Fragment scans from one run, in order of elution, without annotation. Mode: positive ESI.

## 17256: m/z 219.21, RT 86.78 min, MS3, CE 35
mass/charge|Intensity
92.9425|132
94.8029|185
109.0750|201
121.0346|275
123.0882|195
135.1031|868
136.9337|194
149.0482|994
163.0870|999
177.1406|165

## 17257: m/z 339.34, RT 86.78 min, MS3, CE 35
mass/charge|Intensity
107.0848|185
108.9653|169
121.0030|195
134.9595|266
139.1355|136
149.0522|490
163.1293|252
177.1565|206
247.3165|650
265.3012|999

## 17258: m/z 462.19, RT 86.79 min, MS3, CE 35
mass/charge|Intensity
308.5803|466
341.4806|999
419.6022|431
426.4606|667

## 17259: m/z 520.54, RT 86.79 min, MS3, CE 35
mass/charge|Intensity
264.3332|999
281.9928|54
490.4655|40
492.6430|60
502.4631|29

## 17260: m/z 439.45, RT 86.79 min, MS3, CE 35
mass/charge|Intensity
153.1021|290
155.0709|955
182.4939|260
183.1531|808
193.1925|289
210.9478|999
239.2387|666

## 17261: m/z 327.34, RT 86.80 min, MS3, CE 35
mass/charge|Intensity
94.8582|367
98.9426|127
137.3120|263
154.8959|999
173.0327|234
180.5484|44
183.1797|69

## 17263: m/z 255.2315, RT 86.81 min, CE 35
mass/charge|Intensity
128.9800|24
142.9601|34
156.9553|63
171.1047|95
185.0888|70
199.0870|64
219.1826|203
237.1452|999

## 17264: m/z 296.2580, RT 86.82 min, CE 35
mass/charge|Intensity
103.0869|58
121.1548|70
141.9055|66
221.9973|66
224.2457|85
240.9069|203
250.2826|164
255.1678|999
278.2615|982
279.3478|77

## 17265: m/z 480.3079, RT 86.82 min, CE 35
mass/charge|Intensity
339.3136|999
462.3058|90

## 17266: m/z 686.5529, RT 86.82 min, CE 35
mass/charge|Intensity
381.2725|398
383.3575|435
425.3521|253
521.5720|415
549.4982|247
574.2534|405
597.4670|321
637.2862|362
650.6918|350
668.4085|999

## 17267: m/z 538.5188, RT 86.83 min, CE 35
mass/charge|Intensity
507.2562|20
520.4540|999

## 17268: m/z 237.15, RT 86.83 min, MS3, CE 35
mass/charge|Intensity
82.8734|25
109.0376|57
122.9761|33
135.0724|38
136.8783|31
149.1147|80
150.9542|21
163.1272|80
177.0893|26
219.2792|999

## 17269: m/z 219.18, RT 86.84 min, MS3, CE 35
mass/charge|Intensity
94.9536|275
107.0324|135
108.9832|225
121.1261|266
122.9928|154
135.1007|668
137.0336|300
149.0572|999
163.0447|924
177.1885|581

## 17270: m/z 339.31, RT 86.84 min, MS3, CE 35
mass/charge|Intensity
107.1402|186
109.0176|199
120.9680|543
135.0454|454
149.0589|121
151.2127|124
163.1494|225
191.1546|160
247.1931|806
265.2700|999

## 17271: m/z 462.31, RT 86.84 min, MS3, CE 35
mass/charge|Intensity
155.1267|67
159.4275|91
236.5248|151
265.3584|145
308.4772|177
419.3719|999

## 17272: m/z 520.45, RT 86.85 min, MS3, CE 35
mass/charge|Intensity
256.2783|61
264.3652|999
282.4637|213
312.0065|104
330.5036|68
456.7051|93
490.2966|55
502.5604|678

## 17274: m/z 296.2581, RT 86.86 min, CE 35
mass/charge|Intensity
140.1182|109
144.1867|127
199.2459|139
212.0869|73
221.0503|98
237.2283|274
250.1903|160
255.1117|999
260.2104|195
278.2306|378

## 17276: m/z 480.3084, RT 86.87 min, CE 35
mass/charge|Intensity
338.8049|46
339.4162|999
462.2373|63

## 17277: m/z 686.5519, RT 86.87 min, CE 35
mass/charge|Intensity
355.3742|909
356.4037|222
521.5211|584
538.2561|480
549.5744|278
566.6329|516
574.7022|260
637.4170|999
668.4739|663
678.1191|316

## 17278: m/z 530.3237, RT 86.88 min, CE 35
mass/charge|Intensity
389.3891|999
512.2569|57

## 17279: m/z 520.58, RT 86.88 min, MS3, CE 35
mass/charge|Intensity
250.5409|33
252.4244|49
256.3319|47
264.3122|999
280.1166|37
282.3447|76
306.0311|40
490.6161|60
501.9510|108
502.5685|830

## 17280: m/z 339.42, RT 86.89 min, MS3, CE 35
mass/charge|Intensity
107.0721|221
108.9686|248
120.9722|249
149.0800|375
155.0330|138
163.1197|291
165.0920|204
177.1526|237
247.2705|711
265.1602|999

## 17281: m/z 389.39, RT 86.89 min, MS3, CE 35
mass/charge|Intensity
120.9472|999
135.2219|409
145.2414|729
159.2202|533
161.1320|479
177.3484|376
189.0504|559
229.0130|376
245.6442|284
315.2537|465

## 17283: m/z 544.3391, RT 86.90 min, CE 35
mass/charge|Intensity
184.0472|155
439.1924|42
457.3296|54
526.4775|999

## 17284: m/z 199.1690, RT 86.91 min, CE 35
mass/charge|Intensity
114.9576|24
143.0609|26
163.0792|218
181.1373|999

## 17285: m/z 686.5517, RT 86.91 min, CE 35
mass/charge|Intensity
355.3380|566
383.3745|999
409.4409|339
521.5755|388
538.2217|190
549.4943|445
566.8796|201
637.6513|578
651.5515|274
669.3559|218

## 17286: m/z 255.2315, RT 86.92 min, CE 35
mass/charge|Intensity
157.1953|30
158.0898|34
186.2023|68
200.1460|41
238.2616|999

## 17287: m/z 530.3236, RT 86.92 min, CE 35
mass/charge|Intensity
389.3141|999
512.4143|55

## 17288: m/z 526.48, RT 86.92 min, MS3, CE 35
mass/charge|Intensity
181.0064|829
185.1389|185
199.0874|429
269.2785|601
277.3463|289
379.5910|164
397.8222|53
439.4266|999
467.6510|461
482.0726|70

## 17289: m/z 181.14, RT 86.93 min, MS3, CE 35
mass/charge|Intensity
80.9296|33
94.8948|32
97.0475|34
106.9700|31
109.0410|49
120.9794|34
123.0741|22
135.1176|31
163.1215|999

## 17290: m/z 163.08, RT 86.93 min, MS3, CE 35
mass/charge|Intensity
80.9693|187
83.2631|75
93.1178|88
95.0105|65
96.9639|22
107.0308|999
121.0404|453
135.1092|360

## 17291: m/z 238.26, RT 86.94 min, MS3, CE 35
mass/charge|Intensity
94.9435|38
96.0917|30
96.8204|30
121.9768|45
122.9510|27
124.1333|26
135.1263|44
135.7927|43
163.9429|104
220.1211|999

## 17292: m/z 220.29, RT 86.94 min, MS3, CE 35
mass/charge|Intensity
96.1443|216
109.1472|216
109.8291|124
136.1153|229
138.0260|406
150.2589|393
152.2610|85
163.1156|347
164.2179|999
178.3885|553

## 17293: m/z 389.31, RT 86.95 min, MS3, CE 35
mass/charge|Intensity
120.9486|528
131.3333|597
157.0150|870
171.1180|633
183.1437|778
185.0567|691
187.1359|505
200.8871|495
216.5624|575
255.4637|999

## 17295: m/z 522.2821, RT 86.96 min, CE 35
mass/charge|Intensity
184.0778|24
263.2545|78
337.3830|201
417.1507|91
504.1960|999

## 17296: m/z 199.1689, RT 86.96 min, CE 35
mass/charge|Intensity
114.9502|22
128.9805|20
143.0119|23
163.0541|207
181.0554|999

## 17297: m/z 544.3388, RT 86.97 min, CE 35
mass/charge|Intensity
184.0611|130
439.3277|81
457.3687|97
526.4799|999

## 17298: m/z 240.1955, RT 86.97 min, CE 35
mass/charge|Intensity
127.9418|170
130.1169|155
151.1142|113
211.2371|999
222.2109|268

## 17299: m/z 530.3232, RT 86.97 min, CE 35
mass/charge|Intensity
389.4410|999
512.2623|82

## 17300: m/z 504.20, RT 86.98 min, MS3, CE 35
mass/charge|Intensity
154.9634|76
245.2081|435
263.2054|999
265.4510|48
350.3855|73
417.0991|457
444.3067|43
458.3668|41
476.5021|119
486.4992|66

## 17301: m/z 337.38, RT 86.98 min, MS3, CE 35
mass/charge|Intensity
121.1261|332
135.1197|773
153.0551|420
159.3969|275
165.2745|999
227.1029|394
263.5592|275
273.2280|628
301.3435|516
319.2985|827

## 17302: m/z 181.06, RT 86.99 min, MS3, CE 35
mass/charge|Intensity
81.0097|30
94.9320|29
107.0088|39
109.0210|24
110.9951|27
121.0842|60
123.0150|31
124.9568|23
135.0635|31
163.0630|999

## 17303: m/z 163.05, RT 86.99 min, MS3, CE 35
mass/charge|Intensity
78.9053|80
80.9349|245
82.9102|128
84.7334|35
92.9890|163
95.0668|259
106.8886|999
119.1182|90
120.9665|603
135.1034|740

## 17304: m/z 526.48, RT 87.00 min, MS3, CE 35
mass/charge|Intensity
181.0301|999
203.0922|71
316.4958|166
439.1528|708
452.5118|151
456.0363|148
467.2108|166
496.8266|125

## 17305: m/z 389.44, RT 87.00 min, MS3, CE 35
mass/charge|Intensity
131.0039|770
157.0545|744
161.0960|653
164.9576|705
171.2602|999
213.1677|613
223.1836|556
247.2137|843
269.3004|482
297.2459|813

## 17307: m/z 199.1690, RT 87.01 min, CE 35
mass/charge|Intensity
115.0499|24
163.1230|215
181.0765|999

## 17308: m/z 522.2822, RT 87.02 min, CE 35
mass/charge|Intensity
184.0073|20
245.2310|29
263.2228|54
265.2773|31
337.3978|252
417.2490|75
504.2772|999

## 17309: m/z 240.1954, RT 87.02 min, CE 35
mass/charge|Intensity
166.1282|71
178.0594|72
182.0008|177
194.1940|269
198.1813|92
212.0402|159
220.2179|100
222.1363|999

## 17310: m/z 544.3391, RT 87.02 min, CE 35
mass/charge|Intensity
184.0982|214
439.2387|67
457.4257|65
500.0330|21
526.4487|999

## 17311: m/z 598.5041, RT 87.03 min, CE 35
mass/charge|Intensity
299.2310|739
327.2941|409
355.4284|298
381.4161|229
409.4802|387
437.4562|643
465.4816|975
466.3471|199
562.3145|999
581.4669|530

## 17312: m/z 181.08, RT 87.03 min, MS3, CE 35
mass/charge|Intensity
81.0108|22
82.8999|23
106.9759|28
108.9174|33
110.8779|30
120.9147|28
123.1504|20
135.0843|29
136.9688|33
163.0517|999

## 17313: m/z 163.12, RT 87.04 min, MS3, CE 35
mass/charge|Intensity
80.8703|233
83.0158|60
84.7524|23
92.8838|236
95.0246|205
97.1765|22
106.9577|999
118.9666|34
121.0115|433
135.0954|695

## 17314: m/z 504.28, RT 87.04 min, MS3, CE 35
mass/charge|Intensity
173.1795|42
245.1646|214
263.3083|999
264.3911|58
265.3648|104
307.5477|42
417.1997|525
458.3822|49
476.5016|47
486.2928|56

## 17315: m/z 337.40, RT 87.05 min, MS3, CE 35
mass/charge|Intensity
123.0415|318
146.9975|341
157.0264|361
175.0451|253
177.1151|447
189.2774|289
259.3284|999
263.2166|792
279.1010|297
301.1469|321

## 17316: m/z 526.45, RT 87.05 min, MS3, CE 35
mass/charge|Intensity
163.1985|95
170.9420|253
180.9417|999
199.1301|199
213.0411|103
269.0648|141
368.0504|83
419.6854|184
439.3842|720
508.6152|151

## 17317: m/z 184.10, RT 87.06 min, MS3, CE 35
mass/charge|Intensity
70.9807|80
85.9970|999

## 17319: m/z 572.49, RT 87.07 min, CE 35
mass/charge|Intensity
299.2899|187
327.1994|632
355.4193|141
387.4652|153
411.4147|295
439.4421|999
467.1701|21
536.6470|34
554.2001|39
555.2993|28

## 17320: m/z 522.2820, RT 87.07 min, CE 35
mass/charge|Intensity
263.1993|65
337.2883|344
417.2426|115
503.6815|156
504.3671|999

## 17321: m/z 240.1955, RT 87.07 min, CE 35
mass/charge|Intensity
70.9317|135
152.0268|488
204.1733|163
210.2069|217
211.0222|297
212.1816|117
222.1120|999

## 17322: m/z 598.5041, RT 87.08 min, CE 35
mass/charge|Intensity
299.2047|699
355.3154|470
381.3913|288
409.4818|608
411.4659|228
437.3837|999
465.4877|943
562.1600|693
580.6002|212
581.5573|469

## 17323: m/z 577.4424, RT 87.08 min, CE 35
mass/charge|Intensity
299.1172|69
327.2204|268
349.3015|500
405.3085|190
411.3821|177
439.4204|685
461.3702|999
478.7797|74
515.0206|76
559.0287|107

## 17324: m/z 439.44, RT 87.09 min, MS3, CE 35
mass/charge|Intensity
155.0735|619
165.0025|240
201.2452|94
211.0326|933
229.1214|407
239.3416|999
285.3080|221

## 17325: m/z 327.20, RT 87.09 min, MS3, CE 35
mass/charge|Intensity
94.9152|121
99.0641|47
109.2722|112
127.0437|158
154.9210|999

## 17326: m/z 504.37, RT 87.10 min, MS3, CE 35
mass/charge|Intensity
155.0498|79
235.3510|36
245.2758|427
263.2651|999
321.0349|22
337.4985|71
350.5308|23
417.1537|417
476.5602|44
485.9514|22

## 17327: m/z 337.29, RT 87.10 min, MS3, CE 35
mass/charge|Intensity
121.0014|339
122.8977|222
132.9792|244
149.1146|381
177.2273|221
189.2437|209
203.4330|270
245.3050|451
263.2253|999
319.2898|224

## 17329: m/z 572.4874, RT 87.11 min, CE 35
mass/charge|Intensity
299.2641|140
327.3316|487
355.3031|136
383.4188|340
387.3834|139
411.4754|236
439.4237|999
554.0961|20

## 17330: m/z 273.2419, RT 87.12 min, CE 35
mass/charge|Intensity
83.9249|34
117.8692|40
118.9184|38
173.0138|29
207.2170|106
213.2028|76
245.2359|43
255.2036|999

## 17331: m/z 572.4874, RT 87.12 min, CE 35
mass/charge|Intensity
299.2977|177
327.2670|701
328.2211|163
355.3607|217
383.3583|304
384.4737|156
411.3701|248
412.4242|130
439.4440|999
440.5254|446

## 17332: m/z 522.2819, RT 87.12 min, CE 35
mass/charge|Intensity
293.0849|20
329.3489|21
337.3400|149
347.3151|26
463.1689|25
489.5058|22
504.4423|309
505.3150|999

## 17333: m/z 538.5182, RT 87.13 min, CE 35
mass/charge|Intensity
365.2223|22
382.2492|24
393.3329|22
479.2404|38
484.8267|27
503.8301|37
511.0096|22
520.3278|37
521.4488|999
523.4489|29

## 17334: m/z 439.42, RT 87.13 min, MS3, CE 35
mass/charge|Intensity
137.0561|358
151.2226|179
154.9892|999
183.0147|562
210.9945|881
239.1732|496

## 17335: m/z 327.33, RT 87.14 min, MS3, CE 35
mass/charge|Intensity
94.8214|126
98.8817|259
109.0592|91
126.9672|194
137.1755|93
155.0146|999
229.0862|94
278.3043|30

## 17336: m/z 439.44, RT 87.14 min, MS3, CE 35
mass/charge|Intensity
126.9042|256
155.0835|497
183.1836|190
184.1795|134
193.2855|243
210.8497|999
221.1495|41
239.2868|263

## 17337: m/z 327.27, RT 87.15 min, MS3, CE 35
mass/charge|Intensity
95.1574|42
98.8993|242
126.7909|74
154.3264|174
155.1041|999
324.8344|64

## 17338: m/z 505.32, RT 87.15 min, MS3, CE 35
mass/charge|Intensity
151.2948|110
162.9327|73
179.2955|189
245.3176|185
246.3323|189
263.1932|212
264.3145|999
351.5649|92
418.3127|194
477.5323|228

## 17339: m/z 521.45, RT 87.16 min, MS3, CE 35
mass/charge|Intensity
264.2522|699
265.3611|672
282.5733|47
283.6048|270
374.4633|76
479.2828|265
486.2549|83
491.4886|177
503.5746|999

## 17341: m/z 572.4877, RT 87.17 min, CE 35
mass/charge|Intensity
299.2791|97
327.1926|766
355.3654|131
383.2108|419
383.9008|36
387.3483|149
435.2917|33
439.3446|999
439.9858|57
556.9484|61

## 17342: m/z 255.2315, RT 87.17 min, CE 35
mass/charge|Intensity
135.0499|23
142.9399|35
153.0721|23
157.0760|49
170.9471|87
185.1200|35
198.9459|42
219.2190|213
237.1514|999

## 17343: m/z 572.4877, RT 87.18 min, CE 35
mass/charge|Intensity
299.2628|305
327.3465|999
328.2653|360
355.1864|178
383.4225|335
411.4579|462
412.4788|323
439.4459|812
440.3422|618
555.2112|119

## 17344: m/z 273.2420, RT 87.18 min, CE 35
mass/charge|Intensity
107.0500|693
255.2607|999

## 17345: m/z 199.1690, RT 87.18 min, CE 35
mass/charge|Intensity
87.9754|29
116.1138|34
140.0221|23
142.9541|23
143.9950|48
164.1326|112
182.0812|999

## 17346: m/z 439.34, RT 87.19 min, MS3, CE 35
mass/charge|Intensity
155.1207|999
165.1769|849
183.3148|621
210.9567|634
239.3697|348
269.3905|299
354.4423|319

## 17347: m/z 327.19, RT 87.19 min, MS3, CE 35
mass/charge|Intensity
98.8205|250
154.9958|999
300.2522|245

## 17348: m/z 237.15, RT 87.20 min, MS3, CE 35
mass/charge|Intensity
80.9949|40
109.0563|32
111.2433|37
123.1616|65
148.9860|129
163.1154|129
165.1830|40
167.1650|33
177.2128|67
219.2619|999

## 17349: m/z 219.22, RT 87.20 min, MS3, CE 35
mass/charge|Intensity
120.9872|652
134.9554|999
148.8870|761
151.0192|126
163.0270|178
177.1496|354

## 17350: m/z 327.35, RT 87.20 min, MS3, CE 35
mass/charge|Intensity
98.9021|38
137.3853|109
154.9380|999

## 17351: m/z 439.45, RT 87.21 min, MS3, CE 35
mass/charge|Intensity
136.9553|265
154.7948|446
183.2228|432
211.0493|999
397.1120|425

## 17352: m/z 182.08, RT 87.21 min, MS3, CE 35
mass/charge|Intensity
81.9469|46
96.1665|48
97.9524|39
108.8885|52
110.0105|25
124.0380|39
164.1264|999

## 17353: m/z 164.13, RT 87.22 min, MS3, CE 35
mass/charge|Intensity
81.0527|304
81.9396|338
95.1539|239
106.9091|338
108.0210|896
109.9055|208
121.4952|679
122.1105|999
135.1260|410
136.1235|962

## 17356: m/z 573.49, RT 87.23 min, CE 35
mass/charge|Intensity
299.3226|282
327.2268|750
328.2888|469
355.2755|261
356.2383|127
383.3034|428
411.4195|289
412.4349|191
439.4304|999
440.4034|719

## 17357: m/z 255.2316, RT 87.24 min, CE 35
mass/charge|Intensity
143.0565|23
148.9490|24
157.0621|55
167.1150|37
170.9737|90
185.1904|67
199.1240|43
213.0784|21
219.1943|250
237.1946|999

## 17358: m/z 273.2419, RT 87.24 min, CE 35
mass/charge|Intensity
168.6030|180
210.6752|82
224.0122|469
255.2944|999

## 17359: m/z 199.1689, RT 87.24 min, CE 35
mass/charge|Intensity
87.8746|35
101.8904|53
115.9514|21
143.1198|20
144.0470|28
164.1446|217
182.1634|999

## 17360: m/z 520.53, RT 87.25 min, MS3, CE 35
mass/charge|Intensity
236.2426|69
256.6513|36
264.3663|999
282.2342|22
490.2707|119
502.4586|396

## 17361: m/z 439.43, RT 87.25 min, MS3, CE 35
mass/charge|Intensity
150.8997|296
155.1151|883
183.0792|999
210.9798|738

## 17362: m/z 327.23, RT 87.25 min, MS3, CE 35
mass/charge|Intensity
98.9592|299
154.6642|999
312.5989|184

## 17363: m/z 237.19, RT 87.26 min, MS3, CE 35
mass/charge|Intensity
96.9336|125
108.9222|24
126.9944|26
163.1222|58
219.2234|999

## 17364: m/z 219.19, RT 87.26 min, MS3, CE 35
mass/charge|Intensity
66.7251|167
69.1015|176
95.0439|446
121.0248|316
123.2798|263
135.0925|629
136.9115|282
149.0701|999
163.0970|747
200.8938|177

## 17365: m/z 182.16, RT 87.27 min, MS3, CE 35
mass/charge|Intensity
107.0977|25
107.9892|47
109.9751|35
121.9245|30
124.0540|25
164.1273|999

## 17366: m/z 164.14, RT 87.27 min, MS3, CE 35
mass/charge|Intensity
93.0126|538
93.9871|372
107.0434|199
108.2409|999
121.0174|367
122.3232|337
135.9771|154

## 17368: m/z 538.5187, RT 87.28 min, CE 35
mass/charge|Intensity
282.9555|27
502.4764|42
520.4641|999

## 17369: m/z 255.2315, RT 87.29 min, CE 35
mass/charge|Intensity
128.8505|21
143.0019|30
157.0337|48
171.0116|52
181.2154|39
185.0473|70
199.1565|44
213.1730|23
219.1548|300
237.2196|999

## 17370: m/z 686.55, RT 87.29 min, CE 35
mass/charge|Intensity
258.9853|221
355.3597|707
383.2879|595
566.3539|248
584.3151|208
587.9973|390
614.2960|285
637.2723|828
654.5894|209
668.8117|999

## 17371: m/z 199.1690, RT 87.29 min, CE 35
mass/charge|Intensity
87.8946|24
101.9664|44
115.9823|30
144.0256|20
164.0946|208
182.0938|999

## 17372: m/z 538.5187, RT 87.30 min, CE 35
mass/charge|Intensity
207.1367|48
254.0454|68
392.9502|40
423.4699|55
479.2447|117
493.7236|24
521.4166|999
522.3918|20

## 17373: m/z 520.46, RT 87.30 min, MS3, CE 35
mass/charge|Intensity
199.2706|45
224.3752|75
236.3098|45
247.4868|26
264.3981|999
282.5376|64
490.5250|35
502.5189|335

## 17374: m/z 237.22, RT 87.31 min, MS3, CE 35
mass/charge|Intensity
94.9953|29
109.0084|34
125.1301|27
135.0171|54
137.0622|34
163.0611|27
201.1730|33
219.2343|999

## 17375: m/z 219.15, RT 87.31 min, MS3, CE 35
mass/charge|Intensity
94.8134|588
121.0960|375
123.1313|133
135.1998|888
137.1936|494
149.0378|760
163.1835|999
176.9947|107

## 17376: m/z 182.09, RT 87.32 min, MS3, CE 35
mass/charge|Intensity
82.1557|29
82.7985|27
107.2449|44
121.0918|82
122.1067|31
123.9758|39
135.6885|31
138.2890|29
164.1290|999

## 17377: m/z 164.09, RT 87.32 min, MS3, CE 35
mass/charge|Intensity
81.0005|197
93.9023|216
95.0238|369
95.9435|159
107.9520|647
110.0695|178
121.0650|315
122.1414|999
136.0099|909

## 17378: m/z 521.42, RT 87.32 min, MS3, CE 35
mass/charge|Intensity
264.3172|599
265.3599|559
283.3405|267
308.9691|222
491.3775|306
492.0568|336
503.7802|999
509.2340|73

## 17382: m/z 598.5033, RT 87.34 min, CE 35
mass/charge|Intensity
299.3461|453
327.2182|162
355.3989|307
381.4537|138
409.3601|440
437.4568|625
465.4925|999
562.3928|176
580.4268|264
581.5236|495

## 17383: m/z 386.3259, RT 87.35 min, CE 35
mass/charge|Intensity
368.2762|999

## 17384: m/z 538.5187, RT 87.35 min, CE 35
mass/charge|Intensity
234.7406|30
311.3569|33
328.2242|24
351.7629|44
439.2560|90
474.9535|38
493.5769|29
503.2033|24
520.2003|25
521.2698|999

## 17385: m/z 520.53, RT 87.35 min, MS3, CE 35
mass/charge|Intensity
256.3714|38
264.3363|999
282.4288|32
490.5517|94
502.4044|321

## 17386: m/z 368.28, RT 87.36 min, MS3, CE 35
mass/charge|Intensity
132.0432|497
237.1809|21
322.3118|999
326.2895|35
340.2236|96
350.2791|721

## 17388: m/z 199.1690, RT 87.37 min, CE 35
mass/charge|Intensity
115.0687|24
129.0792|23
143.0383|28
163.1447|223
181.0585|999

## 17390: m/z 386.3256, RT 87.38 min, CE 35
mass/charge|Intensity
286.1357|27
368.2273|999

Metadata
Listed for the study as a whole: food metagenome, blank sample
Acquired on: LTQ-FT (Thermo Fisher Scientific)
Sample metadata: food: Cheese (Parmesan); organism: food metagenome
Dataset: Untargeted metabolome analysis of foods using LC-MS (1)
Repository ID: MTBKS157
